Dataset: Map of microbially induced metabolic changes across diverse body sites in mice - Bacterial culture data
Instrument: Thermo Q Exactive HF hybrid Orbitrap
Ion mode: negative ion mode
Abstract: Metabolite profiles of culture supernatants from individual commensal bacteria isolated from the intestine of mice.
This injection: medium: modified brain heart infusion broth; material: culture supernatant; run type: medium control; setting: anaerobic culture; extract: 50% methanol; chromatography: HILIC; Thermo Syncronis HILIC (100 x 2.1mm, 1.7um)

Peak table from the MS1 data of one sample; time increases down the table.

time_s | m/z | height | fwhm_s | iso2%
332 | 287.087 | 1.8e4 | 5 | -
332 | 260.022 | 1.6e4 | 3 | -
332 | 449.107 | 1.3e4 | 4 | -
332 | 271.129 | 1.3e4 | 8 | -
333 | 188.933 | 2.7e4 | 16 | -
333 | 110.035 | 1.5e4 | 38 | -
333 | 192.944 | 1.4e4 | 19 | -
333 | 368.082 | 1.3e4 | 5 | -
333 | 222.043 | 1.1e4 | 7 | -
333 | 324.080 | 1.1e4 | 7 | -
334 | 199.021 | 5.4e4 | 20 | -
334 | 423.233 | 3.7e4 | 5 | -
334 | 328.186 | 3.0e4 | 3 | -
334 | 270.145 | 2.4e4 | 7 | -
334 | 164.835 | 2.0e4 | 8 | -
334 | 311.048 | 1.8e4 | 7 | -
334 | 366.090 | 1.7e4 | 5 | -
334 | 385.150 | 1.6e4 | 4 | -
334 | 230.959 | 1.4e4 | 13 | -
334 | 275.951 | 1.2e4 | 3 | -
334 | 358.072 | 1.1e4 | 4 | -
334 | 353.168 | 5.8e4 | 4 | -
334 | 174.040 | 5.5e4 | 6 | -
334 | 236.934 | 4.0e4 | 22 | -
334 | 331.186 | 3.7e4 | 4 | -
334 | 190.949 | 3.5e4 | 21 | -
334 | 311.157 | 3.3e4 | 5 | -
334 | 388.171 | 2.6e4 | 3 | -
334 | 194.006 | 2.6e4 | 18 | -
334 | 386.155 | 2.2e4 | 4 | -
334 | 526.232 | 2.0e4 | 5 | -
334 | 566.281 | 1.9e4 | 3 | -
334 | 279.147 | 1.8e4 | 4 | -
334 | 427.254 | 1.2e4 | 5 | -
334 | 387.105 | 1.1e4 | 4 | -
334 | 334.116 | 1.1e4 | 3 | -
335 | 196.072 | 4.2e4 | 6 | -
335 | 285.081 | 3.5e4 | 14 | -
335 | 503.213 | 2.6e4 | 4 | -
335 | 250.059 | 2.5e4 | 5 | -
335 | 238.032 | 2.1e4 | 11 | -
335 | 295.923 | 1.4e4 | 18 | -
335 | 299.098 | 1.2e4 | 5 | -
336 | 105.019 | 9.6e4 | 11 | -
336 | 318.959 | 6.3e4 | 12 | 38
336 | 278.944 | 5.2e4 | 13 | -
336 | 342.935 | 3.3e4 | 28 | -
336 | 146.959 | 2.4e4 | 19 | -
336 | 232.959 | 1.9e4 | 11 | -
336 | 199.010 | 1.8e4 | 11 | -
336 | 215.016 | 1.8e4 | 11 | -
336 | 430.254 | 1.8e4 | 6 | -
336 | 194.996 | 1.3e4 | 4 | -
336 | 204.050 | 1.3e4 | 6 | -
336 | 86.792 | 1.2e4 | 8 | -
336 | 233.941 | 1.0e4 | 5 | -
336 | 227.936 | 7.5e4 | 18 | -
336 | 373.117 | 5.2e4 | 18 | -
336 | 316.959 | 4.5e4 | 12 | -
336 | 171.986 | 4.0e4 | 34 | -
336 | 390.124 | 2.2e4 | 9 | -
336 | 375.139 | 1.5e4 | 11 | -
337 | 155.999 | 3.2e4 | 50 | -
337 | 374.110 | 2.5e4 | 15 | -
337 | 93.045 | 1.7e4 | 21 | -
337 | 344.936 | 1.5e4 | 18 | -
337 | 329.134 | 1.5e4 | 5 | -
337 | 229.936 | 1.4e4 | 20 | -
337 | 230.942 | 1.1e4 | 7 | -
338 | 392.142 | 3.4e4 | 5 | -
338 | 87.014 | 2.4e4 | 13 | -
338 | 87.015 | 2.1e4 | 4 | -
338 | 306.998 | 2.1e4 | 4 | -
338 | 207.912 | 1.6e4 | 33 | -
338 | 198.009 | 1.0e5 | 13 | -
338 | 127.001 | 1.0e5 | 36 | -
338 | 146.964 | 4.3e4 | 26 | -
338 | 83.025 | 4.2e4 | 22 | -
338 | 259.092 | 3.6e4 | 5 | -
338 | 384.946 | 1.8e4 | 14 | -
338 | 130.929 | 1.7e4 | 3 | -
338 | 82.946 | 1.6e4 | 4 | -
338 | 308.995 | 1.3e4 | 3 | -
339 | 87.023 | 7.9e4 | 4 | -
339 | 264.993 | 7.7e4 | 20 | -
339 | 307.003 | 6.5e4 | 15 | -
339 | 87.012 | 2.7e4 | 9 | -
339 | 87.014 | 2.6e4 | 8 | -
339 | 482.111 | 2.6e4 | 16 | -
339 | 162.067 | 2.5e4 | 41 | -
339 | 88.013 | 2.2e4 | 10 | -
339 | 386.946 | 1.7e4 | 13 | -
339 | 190.887 | 1.4e4 | 25 | -
339 | 322.977 | 1.4e4 | 10 | -
339 | 394.121 | 1.3e4 | 4 | -
339 | 156.872 | 1.2e4 | 4 | -
339 | 609.286 | 1.2e4 | 3 | -
339 | 214.978 | 1.2e4 | 13 | -
339 | 188.887 | 1.1e4 | 25 | -
339 | 509.234 | 1.1e4 | 3 | -
340 | 342.165 | 1.1e5 | 4 | -
340 | 320.074 | 4.8e4 | 68 | -
340 | 190.017 | 4.3e4 | 6 | -
340 | 291.097 | 4.2e4 | 5 | -
340 | 87.003 | 2.0e4 | 3 | -
340 | 227.078 | 2.0e4 | 6 | -
340 | 315.093 | 1.7e4 | 5 | -
340 | 219.044 | 1.6e4 | 13 | -
340 | 159.866 | 1.5e4 | 15 | -
340 | 112.040 | 1.2e4 | 6 | -
340 | 160.941 | 1.2e4 | 16 | -
340 | 302.134 | 1.1e4 | 7 | -
340 | 404.169 | 2.6e4 | 5 | -
340 | 87.015 | 2.2e4 | 4 | -
340 | 414.197 | 1.4e4 | 4 | -
340 | 273.144 | 1.3e4 | 7 | -
341 | 188.056 | 3.2e4 | 6 | -
341 | 227.048 | 3.0e4 | 4 | -
341 | 453.208 | 2.2e4 | 5 | -
341 | 368.192 | 2.1e4 | 5 | -
342 | 425.202 | 4.6e4 | 5 | -
342 | 456.208 | 3.2e4 | 5 | -
342 | 376.150 | 3.2e4 | 3 | -
342 | 425.239 | 2.6e4 | 5 | -
342 | 257.113 | 2.1e4 | 7 | -
342 | 373.113 | 2.1e4 | 17 | -
342 | 216.050 | 2.0e4 | 5 | -
342 | 159.867 | 1.8e4 | 31 | -
342 | 87.003 | 1.8e4 | 9 | -
342 | 217.047 | 4.7e4 | 16 | -
342 | 173.056 | 4.0e4 | 7 | -
342 | 322.072 | 1.9e4 | 42 | -
342 | 499.112 | 1.1e4 | 3 | -
342 | 327.092 | 1.1e4 | 13 | -
343 | 87.023 | 1.0e5 | 7 | -
343 | 249.804 | 1.3e4 | 12 | -
344 | 328.150 | 8.6e4 | 5 | -
344 | 332.124 | 6.9e4 | 4 | -
344 | 440.101 | 4.4e4 | 28 | -
344 | 374.990 | 1.5e4 | 15 | -
344 | 231.941 | 1.3e4 | 27 | -
344 | 86.993 | 1.0e5 | 5 | -
345 | 87.002 | 1.8e4 | 17 | -
345 | 156.877 | 1.2e4 | 15 | -
346 | 86.993 | 1.0e5 | 4 | -
346 | 266.087 | 8.0e4 | 12 | -
346 | 227.076 | 3.4e4 | 14 | -
346 | 112.051 | 2.6e4 | 5 | -
346 | 204.050 | 1.6e4 | 7 | -
347 | 305.098 | 2.7e4 | 6 | -
347 | 88.013 | 1.2e4 | 3 | -
348 | 328.223 | 1.0e5 | 5 | -
348 | 362.134 | 2.2e4 | 3 | -
348 | 254.012 | 1.4e4 | 4 | -
348 | 152.057 | 1.1e4 | 8 | -
348 | 249.134 | 6.7e4 | 4 | 12
348 | 86.993 | 6.5e4 | 4 | -
348 | 317.170 | 5.8e4 | 4 | -
348 | 265.131 | 5.8e4 | 4 | -
348 | 411.233 | 4.7e4 | 4 | 17
348 | 311.139 | 4.4e4 | 3 | -
348 | 230.152 | 3.5e4 | 4 | -
348 | 329.079 | 3.3e4 | 5 | -
348 | 427.218 | 3.3e4 | 5 | -
348 | 261.108 | 3.0e4 | 4 | -
348 | 514.260 | 2.8e4 | 4 | -
348 | 287.113 | 2.8e4 | 4 | -
348 | 336.152 | 2.6e4 | 4 | -
348 | 515.236 | 2.5e4 | 3 | -
348 | 331.079 | 2.4e4 | 4 | -
348 | 373.090 | 2.3e4 | 5 | -
348 | 481.298 | 2.1e4 | 3 | -
348 | 313.116 | 2.0e4 | 4 | -
348 | 344.057 | 1.9e4 | 5 | -
348 | 185.165 | 1.6e4 | 3 | -
348 | 407.139 | 1.6e4 | 5 | -
348 | 355.126 | 1.6e4 | 4 | -
348 | 256.058 | 1.5e4 | 5 | -
348 | 365.129 | 1.5e4 | 4 | -
348 | 450.244 | 1.4e4 | 3 | -
348 | 355.027 | 1.4e4 | 5 | -
348 | 302.925 | 1.4e4 | 29 | -
348 | 333.075 | 1.2e4 | 3 | -
348 | 335.181 | 1.2e4 | 3 | -
348 | 337.150 | 1.2e4 | 4 | -
348 | 159.040 | 1.2e4 | 15 | -
348 | 517.231 | 1.1e4 | 3 | -
348 | 371.089 | 1.1e4 | 4 | -
348 | 375.085 | 1.1e4 | 5 | -
349 | 87.024 | 7.3e4 | 8 | -
349 | 369.176 | 3.3e4 | 5 | -
349 | 273.108 | 2.4e4 | 3 | -
349 | 267.128 | 1.6e4 | 4 | -
349 | 295.140 | 1.3e4 | 4 | -
349 | 270.145 | 1.3e4 | 13 | -
349 | 468.244 | 1.2e4 | 7 | -
349 | 378.163 | 1.1e4 | 6 | -
350 | 425.239 | 5.3e4 | 5 | -
350 | 438.111 | 3.0e4 | 8 | -
350 | 359.084 | 2.7e4 | 4 | -
